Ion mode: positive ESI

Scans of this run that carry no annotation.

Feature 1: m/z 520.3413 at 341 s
peak_list = [(128.1072, 6), (139.1216, 8), (164.9234, 6), (181.1032, 7), (184.0744, 100), (185.0761, 11), (200.1170, 7), (223.1741, 8), (249.1045, 8), (251.0728, 7), (307.2167, 6), (319.0687, 7), (341.0851, 6), (345.2321, 7), (379.6976, 7), (413.3111, 6), (428.1980, 7), (517.3102, 23), (517.6271, 7), (517.8254, 9), (518.3198, 24), (520.3344, 68)]

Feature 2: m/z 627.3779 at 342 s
peak_list = [(157.1062, 12), (187.0990, 16), (191.1418, 16), (230.9206, 15), (243.9388, 12), (265.0051, 12), (269.9434, 11), (274.1370, 14), (314.2076, 11), (321.2388, 12), (333.9627, 11), (337.2152, 15), (405.2618, 14), (485.3286, 11), (542.0178, 15), (609.3620, 14), (624.0374, 100), (624.3237, 16), (625.0330, 31), (625.3752, 45), (625.8619, 12), (627.3842, 99)]

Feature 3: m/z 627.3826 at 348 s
peak_list = [(135.1177, 12), (143.1084, 13), (145.1025, 12), (163.0253, 11), (163.0734, 10), (227.1251, 12), (288.9415, 11), (290.8960, 9), (307.2670, 17), (329.2274, 15), (337.2067, 15), (439.2427, 10), (524.3273, 16), (544.0011, 14), (607.8597, 9), (623.0194, 12), (624.0324, 100), (624.3747, 16), (624.8925, 10), (625.0212, 28), (625.2931, 19), (625.3625, 17)]

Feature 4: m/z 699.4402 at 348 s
peak_list = [(146.1068, 7), (194.7691, 12), (221.1319, 9), (254.1548, 8), (300.2269, 12), (311.1571, 8), (321.2671, 8), (405.2331, 9), (461.2831, 8), (470.9435, 8), (511.3353, 8), (513.3048, 8), (598.3259, 12), (655.5857, 9), (664.4263, 8), (681.0301, 9), (687.2657, 8), (695.3848, 13), (695.8673, 9), (696.3854, 10), (697.4123, 32), (699.4498, 100)]

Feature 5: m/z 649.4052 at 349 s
peak_list = [(97.0618, 13), (123.0329, 12), (189.0396, 15), (233.0848, 13), (309.0888, 15), (324.0464, 18), (327.2357, 15), (328.1170, 15), (329.7852, 13), (345.2133, 17), (365.9926, 15), (373.1785, 14), (404.0919, 14), (462.3169, 16), (539.1136, 13), (604.9598, 16), (613.3204, 13), (646.3870, 22), (646.8863, 17), (647.3705, 28), (647.4230, 29), (649.3981, 100)]

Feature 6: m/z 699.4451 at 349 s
peak_list = [(107.0838, 6), (143.1050, 12), (255.1312, 8), (269.1452, 8), (273.1828, 6), (297.0640, 6), (307.2635, 6), (350.1796, 6), (395.2620, 6), (461.1079, 6), (478.0941, 7), (482.2886, 7), (489.2872, 9), (505.3182, 15), (512.2714, 6), (554.7472, 6), (644.0065, 13), (663.3622, 8), (680.4132, 6), (696.3923, 9), (697.4265, 28), (699.4417, 100)]

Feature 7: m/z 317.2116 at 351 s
peak_list = [(106.0922, 47), (139.0152, 45), (146.1116, 43), (148.1238, 38), (149.0608, 34), (209.1046, 66), (215.1379, 51), (219.1741, 49), (223.0632, 51), (226.0971, 34), (233.0388, 59), (255.2301, 34), (257.0616, 43), (259.1678, 41), (265.1411, 60), (271.2322, 38), (295.0276, 53), (297.2168, 32), (315.1527, 100)]

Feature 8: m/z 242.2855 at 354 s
peak_list = [(81.0686, 8), (85.1011, 8), (123.1178, 7), (147.0012, 9), (157.0147, 7), (167.2086, 6), (169.9776, 5), (181.0350, 10), (191.0611, 5), (202.0355, 10), (202.1420, 12), (210.0763, 7), (219.0072, 6), (221.0623, 6), (222.9503, 9), (242.2857, 100)]

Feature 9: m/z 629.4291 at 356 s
peak_list = [(152.0663, 6), (205.1027, 7), (215.1268, 10), (229.1583, 7), (245.0654, 6), (261.2344, 7), (329.1739, 6), (369.1912, 8), (380.0963, 6), (445.3444, 6), (461.3321, 6), (466.2291, 6), (521.3984, 7), (582.0132, 7), (609.3914, 8), (626.3638, 44), (626.8768, 34), (627.3419, 20), (627.3900, 17), (627.4384, 10), (627.8706, 17), (629.4229, 100)]

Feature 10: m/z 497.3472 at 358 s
peak_list = [(99.0800, 6), (124.9998, 6), (172.0952, 6), (184.0735, 29), (190.0548, 7), (236.1469, 11), (247.0761, 8), (253.1810, 8), (288.0664, 7), (310.2828, 10), (357.2104, 7), (365.1786, 7), (441.2580, 7), (447.2346, 8), (463.0631, 7), (466.5230, 7), (479.3474, 6), (486.0227, 7), (494.3249, 9), (494.8030, 8), (495.3188, 22), (497.3444, 100)]

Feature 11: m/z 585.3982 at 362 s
peak_list = [(147.1121, 5), (177.1131, 5), (227.1073, 6), (269.2227, 6), (299.8935, 6), (301.2012, 10), (325.2736, 10), (330.6936, 6), (371.9683, 9), (413.2531, 8), (455.2621, 5), (497.3562, 6), (498.3053, 6), (500.8868, 6), (536.1935, 7), (539.7966, 9), (564.3414, 12), (582.3535, 16), (582.8531, 9), (583.3226, 14), (583.3677, 11), (585.3992, 100)]

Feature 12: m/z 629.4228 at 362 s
peak_list = [(121.1019, 10), (160.1131, 12), (179.0978, 9), (185.1316, 11), (229.0881, 10), (272.0399, 10), (309.6952, 13), (314.1894, 12), (337.0039, 12), (355.0816, 11), (363.2247, 10), (383.2184, 11), (401.2707, 10), (454.7459, 10), (478.2782, 10), (527.7571, 11), (541.2410, 10), (611.3893, 10), (626.3555, 12), (626.4077, 11), (627.4180, 14), (629.4186, 100)]

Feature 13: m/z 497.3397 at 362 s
peak_list = [(104.0984, 6), (124.0420, 7), (133.0841, 7), (169.1274, 6), (184.0716, 6), (227.2022, 6), (228.2085, 6), (245.0786, 9), (250.1776, 6), (279.2334, 6), (306.1726, 7), (337.2108, 10), (395.2413, 7), (396.3586, 6), (401.4822, 7), (414.4711, 7), (427.0468, 6), (494.2221, 9), (494.3107, 6), (495.2696, 17), (495.3377, 11), (497.3451, 100)]

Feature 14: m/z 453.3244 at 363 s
peak_list = [(149.0079, 12), (189.0422, 9), (191.1659, 10), (205.1874, 9), (218.1134, 11), (226.1331, 12), (245.1661, 8), (251.0931, 9), (267.0872, 12), (284.1605, 10), (285.1761, 8), (311.2212, 8), (312.2368, 8), (371.1691, 8), (431.1813, 9), (431.5127, 8), (432.3185, 8), (439.3570, 10), (450.9321, 9), (451.2004, 8), (451.2619, 19), (453.3197, 100)]

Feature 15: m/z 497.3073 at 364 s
peak_list = [(85.0970, 52), (111.1159, 43), (144.1038, 45), (166.1245, 42), (184.0730, 97), (186.0834, 42), (197.1309, 48), (225.0675, 46), (227.2006, 49), (242.1325, 51), (321.1868, 45), (322.3076, 57), (324.2294, 43), (345.1678, 43), (346.1255, 51), (351.2044, 51), (395.2257, 49), (415.1808, 45), (477.2434, 43), (494.2749, 54), (494.8063, 57), (495.3297, 100)]

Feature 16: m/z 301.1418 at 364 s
peak_list = [(89.0591, 7), (97.9921, 7), (98.9757, 10), (109.1003, 7), (111.0815, 6), (166.1312, 6), (167.1472, 7), (172.1248, 6), (175.1526, 7), (193.1587, 9), (199.1432, 7), (225.0320, 8), (232.8374, 11), (245.0622, 5), (250.1156, 11), (251.9128, 6), (259.0568, 7), (259.1162, 6), (268.1416, 8), (292.6773, 7), (299.1854, 10), (301.1432, 100)]

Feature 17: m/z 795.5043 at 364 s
peak_list = [(109.0655, 5), (119.0878, 7), (173.1356, 7), (207.1063, 8), (213.1111, 5), (337.2104, 6), (437.0296, 7), (462.2222, 6), (463.3001, 6), (488.1376, 5), (535.0975, 6), (549.3026, 6), (579.3085, 6), (651.1974, 7), (739.7703, 6), (755.5365, 6), (791.4989, 7), (791.5464, 6), (792.7157, 6), (792.9871, 6), (793.4677, 14), (795.5121, 100)]

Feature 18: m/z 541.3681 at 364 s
peak_list = [(146.9847, 4), (162.1300, 6), (171.0157, 5), (179.1032, 5), (227.1370, 6), (228.0777, 5), (250.0891, 4), (251.1727, 5), (268.1389, 5), (275.2004, 4), (287.0843, 6), (289.1174, 4), (313.0999, 6), (400.6502, 5), (408.2413, 4), (487.3409, 4), (521.3616, 5), (538.3232, 4), (539.2653, 5), (539.3073, 9), (539.3539, 16), (541.3717, 100)]

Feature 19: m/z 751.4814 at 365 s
peak_list = [(213.1164, 6), (225.1540, 7), (278.0791, 8), (281.1997, 6), (361.1691, 11), (393.2526, 8), (465.3270, 8), (490.7794, 9), (502.1823, 10), (553.2340, 7), (578.0577, 8), (595.7813, 8), (684.6618, 7), (689.4406, 8), (709.3384, 6), (735.3804, 7), (737.3873, 8), (747.4006, 9), (748.4227, 8), (749.4290, 27), (749.5101, 11), (751.4739, 100)]

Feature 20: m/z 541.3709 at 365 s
peak_list = [(109.0546, 4), (149.0288, 4), (176.1186, 4), (183.1069, 5), (225.0499, 5), (272.0847, 5), (279.2024, 4), (283.0640, 4), (289.1607, 5), (293.0378, 5), (301.2275, 5), (304.1642, 4), (307.2589, 5), (326.1875, 4), (351.2072, 5), (373.1702, 4), (485.2528, 4), (532.7923, 5), (538.3395, 4), (539.2652, 5), (539.3371, 10), (541.3746, 100)]

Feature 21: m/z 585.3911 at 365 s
peak_list = [(145.1024, 6), (157.1008, 5), (171.0949, 5), (181.0590, 6), (183.1380, 5), (203.0401, 5), (243.1756, 6), (255.1621, 11), (320.1217, 6), (325.2635, 7), (327.0427, 5), (330.1602, 5), (335.2242, 5), (393.2030, 7), (411.1017, 7), (510.9350, 6), (575.3143, 7), (582.3606, 6), (582.4276, 7), (583.3116, 6), (583.3850, 5), (585.3951, 100)]

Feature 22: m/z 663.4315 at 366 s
peak_list = [(104.1057, 3), (163.1094, 3), (171.1106, 3), (223.1329, 12), (247.1904, 3), (253.1426, 3), (413.2292, 3), (475.3453, 10), (483.2203, 3), (493.2699, 4), (540.2977, 3), (555.1987, 4), (561.1148, 3), (590.7704, 4), (618.3287, 3), (660.3783, 5), (660.4283, 6), (661.3558, 4), (661.3970, 4), (661.4489, 3), (661.9041, 4), (663.4246, 100)]

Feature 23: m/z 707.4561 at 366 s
peak_list = [(195.0855, 6), (227.1377, 4), (239.1612, 5), (271.1758, 5), (308.9409, 5), (320.2411, 5), (328.0772, 4), (334.8461, 5), (335.2594, 5), (409.2963, 5), (416.2719, 5), (423.3263, 5), (484.1801, 4), (494.7516, 4), (501.2907, 6), (595.0076, 6), (704.4624, 5), (705.3755, 6), (705.4211, 6), (705.9021, 6), (705.9319, 6), (707.4563, 100)]

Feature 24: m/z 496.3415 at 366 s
peak_list = [(97.1088, 25), (99.0397, 19), (104.1098, 31), (124.9997, 43), (137.0408, 26), (184.0740, 100), (189.0368, 20), (215.1773, 23), (223.0974, 24), (227.1227, 20), (239.0236, 19), (251.0686, 20), (314.1444, 26), (316.2214, 26), (338.2635, 23), (342.1470, 21), (407.2007, 25), (415.2007, 22), (431.4977, 24), (478.3393, 27), (478.5715, 28), (493.3160, 25)]

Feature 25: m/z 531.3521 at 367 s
peak_list = [(97.0650, 4), (127.1098, 8), (133.9708, 4), (189.1173, 4), (192.1134, 5), (199.1463, 11), (210.9660, 5), (227.1267, 9), (263.1628, 5), (265.1161, 5), (343.2607, 5), (371.2440, 19), (372.2365, 9), (387.2393, 6), (510.8357, 6), (513.2960, 7), (513.3425, 9), (513.7584, 6), (514.3289, 7), (529.3324, 16), (529.3784, 6), (531.3539, 100)]

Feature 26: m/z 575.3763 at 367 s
peak_list = [(131.0698, 4), (159.1271, 4), (189.1128, 8), (215.1333, 5), (219.0565, 7), (223.1440, 5), (247.0759, 5), (249.1230, 4), (258.9835, 4), (259.1319, 7), (263.1765, 5), (313.2684, 12), (362.1738, 6), (371.2437, 9), (374.1007, 5), (383.1358, 5), (390.0216, 5), (547.1516, 4), (572.1665, 6), (573.3315, 9), (573.3883, 9), (575.3796, 100)]

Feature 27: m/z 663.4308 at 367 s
peak_list = [(109.1021, 4), (135.1057, 6), (167.1069, 5), (223.1311, 11), (287.2396, 4), (295.2359, 5), (307.2737, 5), (332.2092, 6), (389.7295, 4), (417.2571, 5), (450.2539, 4), (463.0742, 4), (475.3524, 10), (493.1998, 5), (608.1857, 5), (610.6191, 4), (620.3531, 5), (660.3786, 7), (660.5025, 5), (661.3828, 6), (661.9127, 8), (663.4324, 100)]

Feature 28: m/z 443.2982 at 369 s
peak_list = [(81.0780, 5), (91.0545, 6), (98.0657, 8), (121.0987, 6), (142.0779, 6), (145.0513, 7), (165.0118, 6), (177.1534, 6), (196.0718, 10), (221.0829, 6), (225.1684, 6), (227.1257, 6), (261.1771, 5), (334.9920, 6), (337.2521, 7), (369.2463, 6), (369.2857, 5), (402.0654, 6), (434.1714, 7), (440.6890, 8), (441.2756, 6), (443.2996, 100)]

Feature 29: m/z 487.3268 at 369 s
peak_list = [(103.0102, 5), (120.0896, 5), (169.1567, 5), (196.0977, 5), (200.1224, 7), (221.1173, 6), (238.0066, 6), (245.0794, 5), (253.0570, 5), (263.0812, 6), (303.2486, 6), (304.0810, 5), (305.1544, 6), (315.1808, 6), (321.1230, 6), (385.0446, 6), (395.2399, 8), (403.1867, 5), (466.2129, 5), (485.1675, 8), (485.2971, 21), (487.3264, 100)]

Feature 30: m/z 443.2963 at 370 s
peak_list = [(81.0684, 10), (133.1015, 9), (136.1208, 6), (139.0688, 8), (155.0298, 8), (173.9977, 5), (183.1130, 5), (202.9753, 7), (208.1774, 5), (217.0718, 6), (232.0925, 7), (295.0727, 6), (323.0785, 8), (339.2789, 7), (359.2468, 6), (371.6645, 7), (393.7374, 11), (418.0508, 10), (427.3556, 6), (441.2335, 12), (441.3134, 10), (443.2971, 100)]

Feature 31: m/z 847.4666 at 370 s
peak_list = [(227.1328, 9), (269.1646, 8), (277.1680, 10), (286.1667, 8), (372.1632, 10), (405.1305, 8), (442.4034, 8), (496.1805, 11), (509.3060, 8), (575.6833, 9), (583.8051, 8), (591.2227, 15), (633.8674, 8), (640.2728, 8), (659.3619, 13), (685.4316, 13), (749.9922, 8), (754.5729, 8), (831.3240, 8), (843.6917, 8), (845.4407, 18), (847.4709, 100)]

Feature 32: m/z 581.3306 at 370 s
peak_list = [(161.0951, 4), (177.1023, 5), (211.0924, 5), (269.0508, 4), (304.1084, 4), (337.1965, 5), (343.1664, 5), (365.0970, 4), (366.1844, 4), (372.2488, 4), (378.2485, 4), (385.1821, 5), (429.3961, 5), (432.2142, 5), (432.3234, 4), (446.2756, 4), (467.5210, 4), (485.2653, 5), (494.8404, 4), (578.3508, 6), (579.3223, 10), (581.3326, 100)]

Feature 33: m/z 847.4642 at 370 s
peak_list = [(127.0810, 8), (135.0811, 8), (147.1187, 8), (219.1848, 8), (233.1611, 7), (246.1452, 9), (249.1179, 7), (271.1353, 8), (347.0890, 8), (391.2327, 8), (409.1901, 13), (421.1783, 8), (439.2146, 7), (591.2263, 10), (607.3394, 9), (639.3772, 7), (686.4153, 9), (828.4777, 8), (836.8469, 7), (844.4967, 10), (845.4327, 7), (847.4619, 100)]

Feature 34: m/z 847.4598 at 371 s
peak_list = [(213.0375, 8), (231.0120, 7), (252.8006, 7), (366.0034, 7), (415.2888, 9), (429.2224, 7), (497.3108, 8), (531.3248, 7), (591.2225, 9), (628.2390, 9), (632.3524, 8), (636.4389, 8), (659.3420, 11), (685.4299, 17), (715.3042, 11), (806.9541, 7), (843.3866, 7), (845.0041, 13), (845.0773, 8), (845.1360, 10), (845.4677, 10), (847.4636, 100)]

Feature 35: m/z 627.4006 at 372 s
peak_list = [(161.1284, 17), (165.1708, 11), (166.1072, 12), (227.1258, 12), (245.2267, 13), (245.9362, 13), (286.9531, 11), (316.6888, 13), (327.2463, 12), (407.2122, 13), (429.3715, 12), (480.0292, 13), (557.2661, 12), (605.9537, 15), (611.4202, 11), (622.0330, 16), (624.0372, 100), (624.3762, 16), (624.4117, 11), (625.0286, 18), (625.3645, 24), (625.4046, 38)]

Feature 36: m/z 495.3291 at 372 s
peak_list = [(89.0743, 7), (104.1050, 24), (105.1082, 9), (124.9986, 15), (130.0438, 14), (144.0808, 9), (172.0881, 8), (184.0733, 100), (189.1617, 8), (236.9532, 10), (248.8264, 8), (309.7551, 7), (337.1542, 9), (368.1298, 10), (414.3072, 7), (453.0321, 10), (461.2721, 9), (473.5554, 10), (478.3360, 13), (485.2347, 10), (493.3260, 13), (495.3264, 72)]

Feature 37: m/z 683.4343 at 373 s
peak_list = [(97.1015, 9), (147.1131, 6), (171.1186, 6), (184.0723, 6), (255.0063, 7), (259.1555, 8), (301.0532, 6), (315.2061, 6), (369.2390, 6), (385.2363, 8), (465.3018, 8), (518.4095, 6), (536.8441, 6), (597.3254, 16), (598.3351, 7), (623.1754, 8), (643.4720, 6), (665.3682, 6), (680.3674, 10), (681.3989, 18), (681.4351, 13), (683.4390, 100)]

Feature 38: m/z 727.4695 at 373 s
peak_list = [(173.1150, 53), (207.0217, 47), (207.0623, 59), (227.1385, 47), (243.1741, 49), (297.2377, 51), (307.2642, 100), (359.0288, 57), (398.2206, 47), (469.3530, 49), (556.3224, 49), (600.3358, 57), (617.7772, 49), (678.8366, 51), (693.9059, 49), (694.8282, 62), (708.9113, 49), (723.3685, 59), (724.4272, 77), (724.4838, 53), (725.4540, 51), (725.5395, 49)]

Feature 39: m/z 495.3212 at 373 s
peak_list = [(104.1059, 83), (155.1002, 17), (181.0221, 21), (184.0733, 100), (185.0785, 17), (189.1245, 15), (207.1165, 21), (243.1483, 21), (258.1160, 20), (261.1138, 17), (275.0535, 16), (291.0836, 23), (313.2726, 46), (326.2662, 20), (350.8644, 15), (367.1944, 22), (373.2297, 16), (386.7004, 16), (426.2426, 15), (447.1540, 19), (492.7964, 17), (493.3284, 37)]

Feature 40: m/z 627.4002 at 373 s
peak_list = [(83.0496, 10), (109.0670, 9), (133.0851, 9), (193.1656, 12), (215.1277, 15), (241.0134, 10), (281.1900, 10), (313.1730, 10), (351.2005, 9), (372.1829, 10), (375.1962, 9), (421.2899, 10), (422.3350, 10), (439.2548, 11), (573.0785, 9), (591.4554, 10), (624.0279, 97), (624.3771, 22), (625.0416, 14), (625.3356, 10), (625.3804, 15), (627.3920, 100)]

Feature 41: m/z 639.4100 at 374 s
peak_list = [(83.0854, 5), (120.0815, 5), (122.0737, 5), (133.0877, 7), (151.1235, 5), (214.1248, 6), (215.1307, 7), (246.9294, 6), (250.9664, 7), (276.1712, 5), (313.2803, 8), (444.6977, 6), (503.7487, 5), (580.2974, 6), (607.8947, 6), (613.2452, 5), (613.8723, 5), (636.3527, 7), (636.8616, 6), (637.3438, 13), (637.4091, 13), (639.4080, 100)]

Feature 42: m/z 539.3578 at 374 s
peak_list = [(89.0579, 8), (174.1255, 11), (179.1933, 8), (183.1394, 10), (189.1274, 8), (211.0611, 8), (261.0547, 9), (261.1686, 8), (275.0927, 8), (295.1069, 16), (312.1010, 8), (322.1255, 10), (326.2894, 9), (359.6928, 8), (413.1976, 8), (497.0273, 8), (497.7549, 8), (521.3567, 8), (536.2951, 11), (536.3444, 13), (537.3271, 24), (539.3543, 100)]

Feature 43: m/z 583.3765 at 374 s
peak_list = [(89.0594, 6), (137.0630, 6), (143.9504, 7), (145.0836, 8), (195.0247, 7), (212.1071, 7), (219.1249, 6), (248.1545, 7), (268.1492, 8), (307.2485, 8), (313.1394, 7), (319.0875, 7), (325.2638, 8), (387.2041, 8), (437.2139, 6), (442.2404, 7), (466.0783, 6), (519.7084, 9), (563.4065, 6), (580.3593, 9), (581.3430, 19), (583.3835, 100)]

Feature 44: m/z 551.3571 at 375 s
peak_list = [(95.0814, 6), (98.0716, 9), (146.1048, 8), (209.0545, 7), (227.0933, 6), (227.1260, 7), (231.1168, 7), (243.1114, 9), (307.2548, 11), (316.9992, 8), (342.6667, 6), (383.2230, 7), (476.2847, 8), (483.9774, 9), (501.7859, 7), (509.3189, 8), (517.9669, 8), (537.2964, 8), (548.3470, 14), (549.3481, 10), (549.3806, 14), (551.3558, 100)]

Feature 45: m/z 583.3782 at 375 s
peak_list = [(89.0562, 6), (166.9625, 6), (201.1619, 6), (231.1680, 6), (239.1505, 8), (307.2675, 6), (337.1748, 10), (340.2080, 9), (379.2238, 11), (412.1266, 11), (414.6512, 6), (432.1919, 7), (445.0280, 7), (456.2004, 6), (464.1135, 6), (501.2925, 7), (519.5717, 7), (539.5063, 8), (573.3173, 6), (580.3532, 9), (580.8493, 17), (583.3819, 100)]

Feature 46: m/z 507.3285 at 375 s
peak_list = [(95.0488, 14), (133.0750, 14), (133.1039, 9), (136.1277, 6), (179.1494, 7), (184.0731, 7), (241.1287, 7), (256.9906, 7), (313.1203, 7), (337.2736, 12), (339.2426, 7), (370.2368, 8), (384.1635, 7), (402.1633, 7), (421.1989, 8), (421.2230, 7), (449.1216, 7), (466.1202, 7), (504.3498, 7), (505.3174, 7), (505.3752, 9), (507.3294, 100)]

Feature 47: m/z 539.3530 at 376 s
peak_list = [(133.0798, 9), (146.0877, 10), (177.1155, 8), (221.0366, 8), (222.1851, 9), (247.1794, 8), (251.0741, 10), (255.1136, 8), (278.1417, 8), (351.2473, 10), (419.1472, 8), (424.2094, 9), (473.2564, 8), (478.0898, 9), (494.0277, 8), (513.2724, 8), (518.0420, 8), (523.8010, 8), (535.3324, 10), (536.8234, 8), (537.3397, 41), (539.3457, 100)]

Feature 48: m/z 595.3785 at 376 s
peak_list = [(121.1020, 6), (123.0400, 7), (135.1208, 6), (145.0843, 6), (221.1431, 7), (229.0883, 7), (229.1055, 6), (247.0868, 10), (271.1691, 6), (312.1552, 9), (321.9318, 6), (433.1252, 6), (509.2578, 6), (530.5177, 9), (543.4341, 6), (548.7729, 8), (557.1719, 7), (561.3623, 7), (588.3022, 7), (593.3143, 15), (593.3898, 13), (595.3804, 100)]

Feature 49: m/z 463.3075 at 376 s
peak_list = [(95.0835, 8), (115.0769, 10), (132.9885, 7), (156.1090, 6), (159.0424, 8), (171.1088, 6), (192.0710, 6), (195.0932, 8), (296.9123, 6), (300.2409, 8), (305.1782, 7), (316.6583, 9), (346.1966, 9), (359.1279, 7), (383.1305, 11), (406.2624, 7), (408.0669, 6), (422.7874, 7), (446.2917, 6), (447.2794, 9), (461.2888, 15), (463.3015, 100)]

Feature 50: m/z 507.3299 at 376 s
peak_list = [(127.1085, 5), (139.0991, 5), (161.1254, 6), (189.0800, 5), (289.1400, 6), (293.2010, 7), (317.1691, 5), (325.2888, 7), (326.2496, 5), (338.2758, 5), (397.1011, 5), (428.2977, 5), (433.2229, 5), (438.1893, 5), (452.0511, 5), (460.2699, 5), (481.2599, 5), (484.7184, 5), (491.3169, 5), (502.1747, 6), (505.3166, 29), (507.3264, 100)]

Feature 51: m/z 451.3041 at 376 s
peak_list = [(115.0490, 5), (137.1333, 6), (145.0613, 6), (161.0928, 7), (242.0176, 5), (248.1248, 5), (289.9688, 6), (290.1601, 10), (302.2239, 5), (309.1754, 5), (317.2511, 5), (325.2706, 5), (351.1379, 5), (363.3271, 5), (378.9674, 5), (385.2085, 5), (431.3069, 5), (431.3824, 5), (432.1643, 5), (436.0842, 6), (449.2838, 10), (451.3031, 100)]

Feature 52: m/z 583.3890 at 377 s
peak_list = [(127.1149, 57), (128.1107, 72), (133.0820, 59), (147.0809, 57), (160.0775, 59), (179.1608, 72), (212.0995, 83), (220.9958, 65), (279.1224, 57), (371.2398, 78), (378.1535, 57), (485.2997, 57), (489.2672, 67), (511.7618, 57), (558.0291, 93), (565.9993, 65), (566.2917, 61), (580.3556, 87), (580.8274, 78), (581.3115, 83), (581.3788, 100), (581.4261, 61)]

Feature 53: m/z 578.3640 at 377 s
peak_list = [(80.9488, 5), (89.0611, 5), (133.0829, 6), (143.0834, 7), (167.0471, 5), (207.2221, 7), (323.2543, 6), (324.1414, 6), (340.1101, 5), (348.1255, 5), (364.2173, 8), (407.1481, 5), (441.2358, 7), (523.2844, 7), (539.2745, 6), (559.3262, 8), (568.3656, 6), (575.3445, 16), (575.4125, 24), (575.8551, 6), (576.3961, 8), (578.3664, 100)]

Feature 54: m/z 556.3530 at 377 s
peak_list = [(101.0581, 10), (123.0810, 10), (171.1161, 10), (188.1007, 10), (207.1372, 13), (210.1158, 9), (222.1244, 9), (275.1275, 11), (277.1006, 11), (322.2487, 11), (359.1912, 11), (367.2510, 9), (392.1683, 12), (433.3071, 10), (508.6059, 9), (518.1440, 10), (545.7819, 14), (553.3401, 20), (554.2348, 9), (554.3629, 10), (554.4247, 9), (556.3504, 100)]

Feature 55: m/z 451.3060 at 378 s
peak_list = [(123.0710, 7), (123.1169, 7), (187.1489, 8), (195.1049, 7), (227.0258, 7), (244.1199, 8), (260.1759, 10), (290.0846, 7), (290.2117, 7), (323.1501, 8), (325.1714, 11), (331.1609, 8), (369.2145, 7), (373.0550, 7), (391.6978, 8), (399.2523, 7), (414.2725, 7), (421.2641, 7), (448.7856, 9), (449.2443, 8), (449.2982, 9), (451.3028, 100)]

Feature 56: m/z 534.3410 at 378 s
peak_list = [(85.1029, 5), (117.0555, 5), (131.0654, 5), (133.0857, 6), (177.1135, 7), (199.1253, 6), (279.1660, 6), (341.1944, 5), (417.7465, 6), (475.6567, 5), (490.0123, 6), (500.3033, 6), (516.9081, 5), (520.1408, 5), (524.3108, 5), (526.8939, 5), (531.3301, 17), (531.3833, 7), (531.8646, 8), (532.3396, 16), (532.3952, 7), (534.3436, 100)]

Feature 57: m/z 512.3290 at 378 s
peak_list = [(102.0717, 6), (133.0784, 5), (163.1138, 5), (168.1162, 10), (169.1589, 6), (173.1312, 6), (177.1066, 9), (199.1238, 8), (221.1402, 6), (234.1933, 5), (326.2962, 6), (333.0632, 5), (344.1969, 5), (360.0465, 5), (437.1186, 5), (441.2765, 6), (487.8068, 7), (496.3214, 5), (503.3120, 6), (509.3190, 10), (509.8358, 8), (512.3264, 100)]

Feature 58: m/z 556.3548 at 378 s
peak_list = [(185.0653, 7), (189.1058, 6), (210.9969, 10), (217.0863, 7), (233.0733, 9), (254.9866, 7), (265.1703, 7), (272.1743, 7), (291.2017, 7), (311.1519, 7), (329.1215, 7), (337.2353, 10), (362.9534, 8), (400.7665, 9), (456.2484, 9), (511.5683, 8), (515.4466, 8), (553.3458, 22), (553.3947, 10), (553.9427, 10), (554.3469, 8), (556.3503, 100)]

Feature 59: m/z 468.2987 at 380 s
peak_list = [(80.0511, 2), (89.0613, 3), (89.0841, 2), (119.0833, 2), (124.0819, 3), (127.1446, 2), (133.0848, 7), (155.0953, 3), (166.0902, 3), (177.1154, 10), (223.1737, 2), (243.1520, 2), (393.1986, 2), (404.7458, 2), (444.2271, 2), (465.2943, 8), (465.3369, 5), (465.7870, 4), (465.8275, 3), (466.2543, 2), (466.3036, 2), (468.2999, 100)]

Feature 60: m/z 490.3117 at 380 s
peak_list = [(100.1215, 7), (102.0668, 7), (123.0867, 8), (133.0837, 6), (146.0903, 6), (155.0938, 10), (188.1044, 8), (195.1221, 8), (207.0480, 10), (217.1373, 8), (221.1383, 7), (251.0254, 7), (293.2360, 9), (351.9576, 11), (377.2486, 8), (381.1492, 7), (417.2452, 7), (487.3101, 19), (487.8076, 10), (488.3065, 17), (488.3576, 8), (490.3107, 100)]

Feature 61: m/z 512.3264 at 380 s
peak_list = [(133.0857, 11), (144.0777, 6), (177.1077, 10), (190.1211, 6), (211.1039, 6), (212.1371, 6), (221.1354, 8), (222.1561, 6), (239.0557, 5), (301.2764, 6), (327.2036, 5), (375.1119, 7), (383.1483, 7), (440.7362, 6), (456.5331, 6), (465.3135, 5), (469.3279, 7), (475.7737, 6), (509.2632, 6), (509.3360, 12), (510.3408, 8), (512.3235, 100)]

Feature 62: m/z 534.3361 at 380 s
peak_list = [(89.0564, 6), (90.0653, 5), (144.0762, 5), (176.0304, 6), (187.1326, 4), (188.1016, 4), (193.1171, 4), (207.0830, 5), (210.1236, 4), (245.1446, 6), (289.1655, 4), (294.0482, 4), (309.1993, 6), (321.0999, 5), (340.2319, 5), (495.3606, 4), (498.1552, 4), (531.3602, 17), (532.2726, 5), (532.3859, 10), (532.6388, 6), (534.3387, 100)]

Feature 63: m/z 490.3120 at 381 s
peak_list = [(84.9612, 5), (89.0588, 13), (115.0471, 5), (133.0833, 13), (146.1224, 5), (147.1185, 5), (163.0753, 8), (177.1088, 8), (257.2454, 5), (304.2328, 5), (351.7010, 5), (369.1905, 5), (405.1873, 5), (455.6601, 5), (465.9402, 6), (486.3802, 5), (487.2994, 10), (487.3532, 17), (487.8276, 6), (488.3182, 16), (488.3638, 12), (490.3120, 100)]
